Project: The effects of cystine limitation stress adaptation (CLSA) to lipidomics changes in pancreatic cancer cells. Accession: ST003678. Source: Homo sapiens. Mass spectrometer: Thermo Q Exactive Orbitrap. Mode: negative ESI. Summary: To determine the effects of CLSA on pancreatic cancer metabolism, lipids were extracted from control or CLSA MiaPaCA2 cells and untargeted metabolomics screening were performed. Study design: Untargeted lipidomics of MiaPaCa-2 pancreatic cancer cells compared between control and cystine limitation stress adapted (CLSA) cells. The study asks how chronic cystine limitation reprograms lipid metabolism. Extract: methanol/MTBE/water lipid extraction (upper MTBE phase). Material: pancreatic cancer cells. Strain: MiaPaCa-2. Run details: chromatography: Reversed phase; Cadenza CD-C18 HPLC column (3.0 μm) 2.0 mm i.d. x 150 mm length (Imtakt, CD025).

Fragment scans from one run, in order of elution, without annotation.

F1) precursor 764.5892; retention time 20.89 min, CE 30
241.218 6
255.233 100
256.237 2
329.249 8
466.331 8

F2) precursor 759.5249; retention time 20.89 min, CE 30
136.966 50
152.997 43
255.233 98
256.236 41
281.248 68
282.252 27
283.264 100
295.264 73
296.268 42
419.257 63

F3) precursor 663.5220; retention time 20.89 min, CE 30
51.939 18
202.901 17
212.067 21
241.217 90
242.221 100
271.923 21
406.314 19
520.462 21

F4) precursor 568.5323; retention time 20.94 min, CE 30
61.045 72
84.922 86
212.095 73
220.829 72
268.325 79
320.240 100

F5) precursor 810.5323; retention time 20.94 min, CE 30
78.959 3
140.013 8
152.997 16
196.038 4
279.233 100
280.237 3
281.248 14
283.264 60
307.329 3
546.281 8

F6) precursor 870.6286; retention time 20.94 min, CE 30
168.044 7
267.232 14
279.233 24
281.249 100
293.249 25
295.265 51
307.265 95
321.280 51
323.296 20
520.344 7

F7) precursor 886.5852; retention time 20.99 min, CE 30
112.987 100
126.057 3
157.074 3
292.988 4
673.535 3
688.949 3
707.240 3

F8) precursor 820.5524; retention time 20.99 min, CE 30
255.233 21
267.233 20
269.249 28
270.252 24
281.249 100
282.252 60
283.253 18
295.264 25
296.268 24
331.265 90

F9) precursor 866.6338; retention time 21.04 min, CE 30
285.259 7
329.249 100
330.252 6
357.281 4
476.351 7
494.362 13

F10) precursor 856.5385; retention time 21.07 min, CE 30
78.959 16
152.997 43
168.044 19
281.248 21
283.264 91
305.249 100
419.257 19
459.251 6
544.265 8
546.281 30

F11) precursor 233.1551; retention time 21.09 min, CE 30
83.051 2
116.922 1
233.155 100

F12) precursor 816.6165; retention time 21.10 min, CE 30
281.249 100
282.252 3
474.336 2
492.346 7

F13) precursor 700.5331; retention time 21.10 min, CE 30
152.997 5
253.217 7
267.234 4
281.249 100
282.252 4
283.264 5
306.693 3
412.260 4
578.172 4
645.484 4

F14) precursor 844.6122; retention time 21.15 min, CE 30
255.233 74
267.233 23
269.249 32
281.249 100
283.264 30
293.249 62
295.264 58
307.265 89
308.268 30
321.280 80

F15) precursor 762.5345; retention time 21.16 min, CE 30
78.959 20
96.970 2
152.997 34
255.233 100
283.264 73
419.257 15
437.268 8
446.304 2
464.315 4

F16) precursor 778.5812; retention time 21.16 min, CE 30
78.959 4
168.044 8
255.233 6
313.290 3
329.249 14
331.265 19
357.280 100
420.290 7
438.299 12
718.596 4

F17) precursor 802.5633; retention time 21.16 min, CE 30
78.959 24
152.997 57
281.249 40
283.264 100
303.233 5
307.265 5
308.268 4
329.248 6
419.257 15
437.267 11

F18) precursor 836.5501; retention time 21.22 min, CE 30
69.944 3
114.992 3
280.018 3
281.248 6
283.265 44
297.322 3
305.249 100
306.252 3
331.262 3
533.515 3

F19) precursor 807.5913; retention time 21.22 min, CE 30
61.988 100
70.932 3
96.970 3
124.132 3
450.136 4
461.769 3
594.347 3
633.223 3
761.887 4
786.523 3

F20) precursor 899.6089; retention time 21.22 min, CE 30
241.012 66
245.107 8
331.265 100
405.278 75
567.329 7
571.245 7
585.340 8
643.851 8
647.058 7
899.604 28

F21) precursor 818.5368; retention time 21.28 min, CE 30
255.233 23
259.243 11
267.233 12
281.249 25
282.251 10
295.264 18
303.233 100
307.265 26
308.268 28
464.314 17

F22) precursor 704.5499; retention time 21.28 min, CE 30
255.233 100
448.321 4
466.330 5

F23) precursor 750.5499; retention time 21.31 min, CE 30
59.014 2
78.959 3
140.013 5
196.039 4
205.197 3
259.243 11
303.233 100
304.237 3
446.304 6
464.315 16

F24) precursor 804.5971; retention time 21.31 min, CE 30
255.233 51
269.248 23
279.235 4
281.249 100
282.252 13
285.258 13
315.252 4
329.249 75
357.280 7
492.348 8

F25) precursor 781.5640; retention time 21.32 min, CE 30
61.988 100
84.024 2
140.013 4
260.246 3
297.280 28
298.284 18
303.233 38
304.237 25
555.057 2
598.871 3

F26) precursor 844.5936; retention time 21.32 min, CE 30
140.013 11
196.039 11
279.233 100
281.249 42
283.243 39
293.248 38
297.280 27
327.233 50
329.249 51
337.311 96

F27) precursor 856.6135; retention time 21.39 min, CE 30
112.987 2
168.044 5
283.264 47
305.249 100
306.253 3
508.341 3

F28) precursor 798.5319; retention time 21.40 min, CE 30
140.013 5
245.082 3
255.232 3
267.233 31
269.249 37
281.249 100
282.252 6
283.265 11
295.264 5
750.562 3

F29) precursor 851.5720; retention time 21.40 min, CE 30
152.997 27
223.002 22
241.012 58
255.234 17
269.249 100
283.264 98
283.278 20
297.281 24
581.311 21
851.569 24

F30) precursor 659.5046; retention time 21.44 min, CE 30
64.028 8
78.959 67
114.035 8
179.175 8
238.834 7
377.247 100
384.754 9
403.262 57
514.090 8
609.978 8
